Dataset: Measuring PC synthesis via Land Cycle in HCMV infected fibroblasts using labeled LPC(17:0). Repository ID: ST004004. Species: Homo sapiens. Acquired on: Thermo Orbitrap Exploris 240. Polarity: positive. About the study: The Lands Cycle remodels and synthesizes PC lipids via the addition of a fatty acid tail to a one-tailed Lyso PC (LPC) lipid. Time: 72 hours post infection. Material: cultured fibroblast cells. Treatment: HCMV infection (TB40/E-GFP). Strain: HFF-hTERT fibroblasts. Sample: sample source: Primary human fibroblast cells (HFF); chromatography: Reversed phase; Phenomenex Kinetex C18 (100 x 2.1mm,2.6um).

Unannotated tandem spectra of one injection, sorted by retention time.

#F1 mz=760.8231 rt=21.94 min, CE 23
+++, over 30%:
184.073 281.052 299.062 300.063 301.060 352.898 417.034 429.090 431.087 505.106
++, 5 to 30%:
149.045 167.056 226.952 239.096 240.098 283.049 341.018 355.070 356.069 357.069 360.030 361.027 415.036 416.037 420.886 430.088 504.109 506.106

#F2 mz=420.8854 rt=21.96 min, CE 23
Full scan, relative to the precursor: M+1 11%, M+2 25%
+++, over 30%:
50.945 62.011 92.047 202.066 208.103 216.923 226.952

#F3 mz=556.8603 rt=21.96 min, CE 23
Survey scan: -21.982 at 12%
+++, over 30%:
73.081 158.159 187.063 190.222 202.089 216.923 226.952 236.291 243.023 382.141 485.239

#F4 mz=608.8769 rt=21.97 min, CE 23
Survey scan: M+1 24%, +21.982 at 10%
+++, over 30%:
81.115 89.060 104.920 133.086 163.861 200.952 219.897 336.930 378.409 496.267

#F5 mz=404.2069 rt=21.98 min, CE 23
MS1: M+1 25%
+++, over 30%:
50.095 50.481 71.852 74.322 106.998 200.953 201.831

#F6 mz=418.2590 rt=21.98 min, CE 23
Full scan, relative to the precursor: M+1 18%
+++, over 30%:
52.057 77.112 137.155 179.140 209.972 418.258

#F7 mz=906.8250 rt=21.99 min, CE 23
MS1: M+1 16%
+++, over 30%:
226.951 362.926 430.913
++, 5 to 30%:
158.964 331.675 355.070 429.087 498.902 563.423 876.454

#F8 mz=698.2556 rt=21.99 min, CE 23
+++, over 30%:
102.128 202.066 221.085 239.095 295.104 299.060 369.122 575.370
++, 5 to 30%:
78.907 87.072 92.022 207.792 212.864 225.044 235.861 418.155

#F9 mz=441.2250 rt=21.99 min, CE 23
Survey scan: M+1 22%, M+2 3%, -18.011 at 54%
+++, over 30%:
441.224
+, up to 5%:
54.076 99.940 171.213 414.756

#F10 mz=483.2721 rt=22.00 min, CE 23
+++, over 30%:
483.272
+, up to 5%:
65.923 70.068 99.964 202.066 356.196 377.119

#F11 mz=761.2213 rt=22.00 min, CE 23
+++, over 30%:
184.073 226.952 299.063 300.063 301.058
++, 5 to 30%:
103.900 141.041 158.964 167.056 297.218 352.899 420.884 430.092 431.088 432.085 503.611 506.108 560.210 660.336 689.830

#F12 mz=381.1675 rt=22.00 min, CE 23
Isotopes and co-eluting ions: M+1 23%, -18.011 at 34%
+++, over 30%:
381.167
+, up to 5%:
112.900 143.055 172.008 220.034

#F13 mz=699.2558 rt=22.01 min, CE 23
+++, over 30%:
102.128 509.456
++, 5 to 30%:
128.851 221.082 239.097 326.230 369.121 425.361 453.395 481.422 520.587 539.970

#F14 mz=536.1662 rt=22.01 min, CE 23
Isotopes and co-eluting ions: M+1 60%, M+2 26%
+++, over 30%:
281.051 299.061 503.109
++, 5 to 30%:
68.882 85.874 162.937 218.139 283.260 362.130 394.234

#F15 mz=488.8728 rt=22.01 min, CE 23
+++, over 30%:
56.041 57.088 202.066 216.924 254.164 317.139 337.673 377.188 400.467

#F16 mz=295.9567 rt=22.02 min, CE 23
+++, over 30%:
80.596 90.977 100.662 114.540 267.184

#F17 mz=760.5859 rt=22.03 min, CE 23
+++, over 30%:
184.073 299.062
++, 5 to 30%:
202.089 221.085 226.952 239.095 281.051 282.052 283.049 300.062 301.059 352.898 355.071 356.071 357.070 359.029 360.028 361.026 415.036 416.037 417.036 429.089 430.089 431.087 503.106 504.108 505.107 760.581

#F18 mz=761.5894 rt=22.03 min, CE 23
+++, over 30%:
184.073 299.062 301.059
++, 5 to 30%:
154.073 185.077 202.089 223.081 226.952 281.051 300.063 301.016 330.146 357.069 361.026 417.034 418.035 431.087 432.090 460.763 463.494 505.108 506.107 642.879 761.586

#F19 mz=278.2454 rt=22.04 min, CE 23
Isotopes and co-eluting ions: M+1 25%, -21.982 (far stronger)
+++, over 30%:
278.246
++, 5 to 30%:
91.902 157.903 228.942 233.168

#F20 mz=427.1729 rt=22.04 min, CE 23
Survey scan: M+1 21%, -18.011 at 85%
+++, over 30%:
427.172
+, up to 5%:
111.010 147.823

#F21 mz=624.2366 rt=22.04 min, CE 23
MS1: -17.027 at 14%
+++, over 30%:
202.117 224.870 226.952 239.096 295.103 369.122 385.397

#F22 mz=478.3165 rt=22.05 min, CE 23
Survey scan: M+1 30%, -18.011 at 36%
+++, over 30%:
53.560 55.323 76.875 77.283 77.477 82.644 84.438 105.206 114.376 138.292 204.489

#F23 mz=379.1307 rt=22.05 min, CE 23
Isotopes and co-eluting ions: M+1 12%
+++, over 30%:
61.017 73.883 79.111 89.060 196.190 329.157

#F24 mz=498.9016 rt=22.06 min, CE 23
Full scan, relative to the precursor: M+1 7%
+++, over 30%:
226.952 475.400 481.376
++, 5 to 30%:
158.964 202.066 441.876 451.689

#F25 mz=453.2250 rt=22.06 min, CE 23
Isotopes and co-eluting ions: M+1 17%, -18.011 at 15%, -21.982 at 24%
+++, over 30%:
453.225
++, 5 to 30%:
79.985 104.062 196.071 345.707 379.206
+, up to 5%:
112.912 118.067 219.934

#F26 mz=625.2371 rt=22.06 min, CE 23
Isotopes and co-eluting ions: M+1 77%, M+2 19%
+++, over 30%:
88.041 102.957 115.945 222.028 247.269 273.176 329.851 385.086 604.143

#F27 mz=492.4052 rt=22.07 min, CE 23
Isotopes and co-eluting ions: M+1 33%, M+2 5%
+++, over 30%:
121.113 138.071 202.155 266.774 278.705 288.921 345.002 367.784 485.417

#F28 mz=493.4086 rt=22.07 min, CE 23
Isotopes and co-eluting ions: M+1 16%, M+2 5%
+++, over 30%:
56.035 97.951 183.062 209.117 256.985

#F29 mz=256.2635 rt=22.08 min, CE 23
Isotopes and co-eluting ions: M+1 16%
+++, over 30%:
256.263
+, up to 5%:
256.046 256.186

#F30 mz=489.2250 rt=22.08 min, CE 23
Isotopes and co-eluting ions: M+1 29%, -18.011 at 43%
+++, over 30%:
489.225
+, up to 5%:
53.911 148.900 156.201 202.065 202.213 227.768 232.036 266.080 282.951 298.276 316.995 343.287 357.735 418.998
